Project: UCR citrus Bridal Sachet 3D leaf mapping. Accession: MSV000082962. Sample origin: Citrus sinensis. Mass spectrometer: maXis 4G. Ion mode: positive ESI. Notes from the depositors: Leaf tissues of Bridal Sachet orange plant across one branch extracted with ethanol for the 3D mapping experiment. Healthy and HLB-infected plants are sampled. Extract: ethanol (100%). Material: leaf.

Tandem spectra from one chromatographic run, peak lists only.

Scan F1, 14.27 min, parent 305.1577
80.9426 | 1.4%
82.9396 | 1.4%
90.9766 | 2.2%
91.0511 | 1.5%
113.0597 | 1.7%
132.9819 | 1.0%
168.0403 | 1.6%
212.2313 | 1.1%
242.8430 | 1.1%
303.1075 | 1.2%
303.1401 | 13.4%
303.3151 | 1.4%
305.1569 | 100.0%

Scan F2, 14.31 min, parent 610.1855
91.0543 | 15.9%
167.0531 | 15.3%
177.1122 | 22.0%
239.0960 | 37.9%
266.9969 | 18.7%
269.9795 | 15.6%
281.0535 | 13.5%
283.0382 | 22.0%
285.0061 | 28.4%
286.0084 | 20.5%
299.0583 | 29.7%
300.0615 | 22.6%
301.0605 | 17.7%
355.0724 | 100.0%
356.0711 | 48.6%
418.9885 | 16.8%
608.3922 | 27.2%
610.1824 | 41.0%

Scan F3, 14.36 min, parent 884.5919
89.0555 | 20.3%
121.0626 | 12.5%
133.0814 | 11.9%
165.0858 | 5.1%
177.1116 | 7.1%
226.9485 | 5.0%
233.1908 | 29.1%
277.2159 | 22.2%
311.2947 | 8.6%
375.1884 | 5.6%
625.3733 | 5.5%
713.4530 | 21.2%
714.4506 | 7.6%
757.4683 | 4.3%
757.5226 | 5.4%
758.4803 | 7.8%
867.5611 | 12.5%
884.5959 | 100.0%

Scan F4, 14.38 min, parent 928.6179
89.0530 | 15.1%
133.0787 | 13.6%
159.1097 | 9.3%
177.1241 | 5.9%
184.8907 | 7.9%
211.1319 | 7.2%
233.1893 | 23.3%
277.2190 | 21.1%
284.9115 | 6.2%
625.3854 | 5.3%
626.4028 | 5.3%
757.4764 | 30.0%
758.4700 | 27.4%
759.5186 | 9.1%
801.4920 | 14.2%
802.5013 | 5.2%
911.5851 | 12.4%
928.6201 | 100.0%

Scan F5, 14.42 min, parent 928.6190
87.0396 | 9.0%
89.0550 | 21.0%
121.0619 | 12.3%
133.0832 | 8.2%
149.0897 | 5.6%
150.0675 | 5.1%
162.9860 | 6.8%
177.1086 | 9.2%
233.1896 | 13.1%
405.2510 | 7.4%
419.2188 | 5.5%
625.3825 | 5.1%
669.4124 | 13.0%
757.4693 | 15.4%
758.4763 | 17.9%
759.4724 | 5.9%
801.4997 | 12.0%
928.6163 | 100.0%

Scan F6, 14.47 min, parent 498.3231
89.0583 | 5.5%
113.1294 | 4.7%
121.0640 | 4.0%
124.0771 | 3.6%
133.0825 | 11.5%
158.9617 | 4.4%
177.1128 | 7.5%
226.9518 | 15.9%
233.1921 | 6.7%
278.2153 | 4.1%
431.2627 | 4.6%
433.2464 | 6.3%
486.8260 | 4.8%
489.3090 | 8.7%
489.8139 | 5.1%
494.3182 | 9.1%
495.3215 | 100.0%
496.3236 | 25.2%

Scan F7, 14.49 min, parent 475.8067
89.0557 | 54.9%
121.0626 | 41.2%
133.0848 | 80.5%
165.0928 | 27.4%
166.0876 | 39.4%
177.1051 | 31.0%
200.9655 | 24.3%
232.1260 | 25.2%
277.2173 | 77.4%
278.2258 | 23.9%
304.6993 | 32.7%
408.7573 | 23.4%
411.2312 | 47.8%
459.2797 | 100.0%
467.2896 | 64.6%
467.7917 | 23.9%
472.7682 | 36.3%
473.3304 | 26.5%

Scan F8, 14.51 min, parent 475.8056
89.0554 | 88.4%
90.0582 | 50.5%
121.0602 | 39.9%
133.0817 | 100.0%
165.0885 | 57.6%
166.0895 | 50.0%
175.0937 | 33.3%
177.1144 | 29.3%
188.0990 | 45.5%
254.1295 | 23.7%
277.2207 | 51.0%
408.7606 | 30.8%
411.2247 | 25.8%
411.7154 | 31.3%
459.2794 | 61.1%
467.2895 | 40.9%
467.7988 | 40.9%
474.2860 | 25.8%

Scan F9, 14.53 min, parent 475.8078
89.0546 | 100.0%
133.0816 | 67.7%
166.0903 | 47.3%
177.1122 | 35.0%
210.1180 | 27.0%
233.1920 | 40.7%
254.1461 | 34.1%
277.2150 | 27.0%
287.1652 | 25.7%
408.7477 | 34.5%
411.2286 | 94.2%
411.7311 | 30.5%
451.2205 | 24.8%
459.2855 | 66.4%
465.3242 | 39.8%
467.2985 | 33.2%
467.7993 | 42.9%
475.8045 | 98.2%

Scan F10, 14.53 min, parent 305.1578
87.0429 | 2.5%
113.0569 | 1.5%
168.9880 | 1.3%
212.2319 | 2.9%
303.1457 | 6.2%
305.1580 | 100.0%

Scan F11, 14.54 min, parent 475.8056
89.0549 | 43.6%
121.0606 | 51.4%
133.0821 | 52.3%
134.0869 | 29.5%
147.0772 | 50.0%
166.0894 | 27.7%
177.1099 | 45.0%
210.1145 | 48.2%
221.1407 | 34.5%
233.1952 | 45.5%
409.2562 | 26.8%
411.2287 | 44.6%
459.2773 | 100.0%
467.2967 | 43.6%
467.7939 | 49.1%
472.7616 | 30.0%
473.3290 | 30.4%
475.8047 | 36.4%

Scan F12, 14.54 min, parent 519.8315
89.0555 | 63.6%
133.0827 | 36.4%
144.0742 | 28.8%
165.0871 | 34.4%
177.1138 | 100.0%
188.1000 | 34.8%
210.1153 | 49.0%
226.9539 | 32.3%
254.1423 | 40.4%
277.2155 | 41.9%
326.7089 | 29.3%
452.7768 | 34.8%
503.3074 | 31.3%
508.8349 | 59.1%
509.3347 | 30.3%
511.3227 | 39.4%
517.2807 | 31.8%
519.8240 | 45.5%

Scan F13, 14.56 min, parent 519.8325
89.0554 | 51.5%
121.0614 | 32.4%
133.0825 | 100.0%
149.0927 | 45.7%
165.0896 | 38.2%
199.1212 | 34.7%
221.1388 | 53.8%
233.1902 | 33.0%
326.7014 | 30.6%
452.7880 | 71.1%
455.2580 | 55.5%
503.3086 | 56.6%
509.3388 | 34.1%
511.3065 | 46.2%
516.7858 | 33.5%
517.3586 | 42.8%
517.8619 | 33.0%
519.8299 | 52.0%

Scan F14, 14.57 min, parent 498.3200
89.0544 | 12.5%
90.9717 | 12.8%
121.0604 | 7.4%
133.0843 | 12.4%
158.9605 | 22.5%
165.0918 | 9.0%
166.0943 | 7.2%
177.1110 | 15.0%
226.9510 | 63.4%
233.1967 | 7.4%
277.2121 | 10.7%
309.1873 | 7.1%
348.2201 | 7.8%
362.9221 | 8.3%
433.2420 | 11.7%
489.3062 | 8.9%
495.3233 | 100.0%
496.3218 | 25.5%

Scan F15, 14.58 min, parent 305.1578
91.0497 | 8.5%
169.9827 | 4.2%
212.2384 | 15.8%
213.0500 | 3.8%
213.2363 | 3.1%
244.1416 | 3.1%
301.2350 | 1.8%
302.0854 | 2.1%
303.1033 | 3.6%
303.1255 | 2.5%
305.1566 | 100.0%

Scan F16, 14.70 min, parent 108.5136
86.0002 | 28.4%
86.9993 | 74.9%
87.0380 | 16.4%
87.9976 | 30.1%
95.0086 | 16.4%
96.0060 | 100.0%
97.0046 | 57.4%
98.0119 | 30.1%
98.9357 | 9.3%

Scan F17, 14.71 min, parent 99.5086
78.9946 | 7.6%
87.0022 | 32.3%
87.9853 | 5.6%
88.0045 | 22.1%
89.0053 | 15.0%
90.9431 | 2.8%
96.0054 | 18.3%
97.0053 | 100.0%
98.0038 | 15.0%

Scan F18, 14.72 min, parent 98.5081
77.9934 | 7.4%
79.0965 | 3.8%
86.9213 | 4.8%
87.0000 | 100.0%
87.9993 | 6.8%
88.0223 | 3.2%
90.9466 | 4.0%
95.0105 | 3.8%
96.0051 | 95.6%
97.0059 | 35.3%

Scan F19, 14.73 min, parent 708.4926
133.0861 | 9.5%
135.0670 | 8.7%
147.0857 | 8.5%
148.0802 | 7.7%
177.1091 | 10.2%
233.1862 | 18.7%
277.2194 | 18.9%
278.2186 | 9.7%
310.1990 | 7.5%
321.1346 | 8.5%
470.2736 | 7.7%
534.0362 | 7.2%
547.7363 | 8.2%
551.7236 | 8.0%
670.0883 | 7.5%
691.4594 | 9.7%
692.4692 | 15.9%
708.4944 | 100.0%

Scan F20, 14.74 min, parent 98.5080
77.9941 | 5.3%
83.9827 | 2.3%
85.0172 | 2.8%
86.0005 | 8.4%
86.9994 | 100.0%
90.9432 | 7.4%
96.0054 | 70.1%
96.9842 | 2.1%
97.0052 | 28.9%

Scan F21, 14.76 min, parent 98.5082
77.9940 | 5.9%
78.9947 | 7.0%
85.9996 | 3.3%
86.9997 | 90.1%
87.9987 | 2.2%
90.9440 | 5.2%
95.0082 | 7.0%
96.0051 | 100.0%
97.0064 | 18.1%

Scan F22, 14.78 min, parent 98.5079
86.8670 | 3.9%
86.9998 | 100.0%
87.0926 | 3.0%
87.9987 | 7.7%
88.9464 | 3.9%
90.9448 | 7.3%
95.0074 | 3.2%
96.0043 | 77.3%
96.1334 | 2.2%
97.0064 | 28.6%

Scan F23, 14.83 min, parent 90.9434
78.9951 | 41.0%
79.0115 | 33.7%
85.0181 | 24.1%
86.0146 | 37.4%
86.9998 | 89.2%
87.9981 | 100.0%
88.0197 | 62.6%
90.9417 | 22.9%

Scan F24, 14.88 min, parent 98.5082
77.9937 | 3.2%
86.0045 | 2.8%
86.9994 | 100.0%
96.0049 | 79.1%
97.0059 | 5.8%

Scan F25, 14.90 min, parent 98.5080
77.9949 | 6.4%
87.0001 | 90.3%
88.0011 | 2.7%
90.9414 | 4.7%
95.0074 | 2.5%
96.0053 | 100.0%
97.0061 | 6.2%

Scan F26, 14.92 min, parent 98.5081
77.9913 | 5.0%
86.0041 | 2.1%
86.9993 | 100.0%
88.0002 | 5.2%
90.9427 | 5.7%
95.0101 | 2.7%
96.0052 | 80.4%
97.0069 | 4.6%

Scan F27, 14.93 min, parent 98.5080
86.9995 | 100.0%
90.9441 | 4.7%
95.0026 | 3.1%
96.0055 | 81.2%

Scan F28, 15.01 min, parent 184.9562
90.9442 | 21.7%
96.9339 | 14.2%
105.9321 | 13.6%
107.9483 | 15.4%
108.9536 | 12.2%
113.9601 | 35.0%
114.9303 | 15.7%
114.9563 | 15.7%
118.9402 | 19.3%
129.9500 | 22.3%
131.9703 | 29.4%
135.9435 | 12.2%
136.9510 | 16.3%
141.9554 | 58.7%
148.9754 | 21.1%
159.9684 | 100.0%
163.9380 | 34.4%
181.9493 | 30.6%
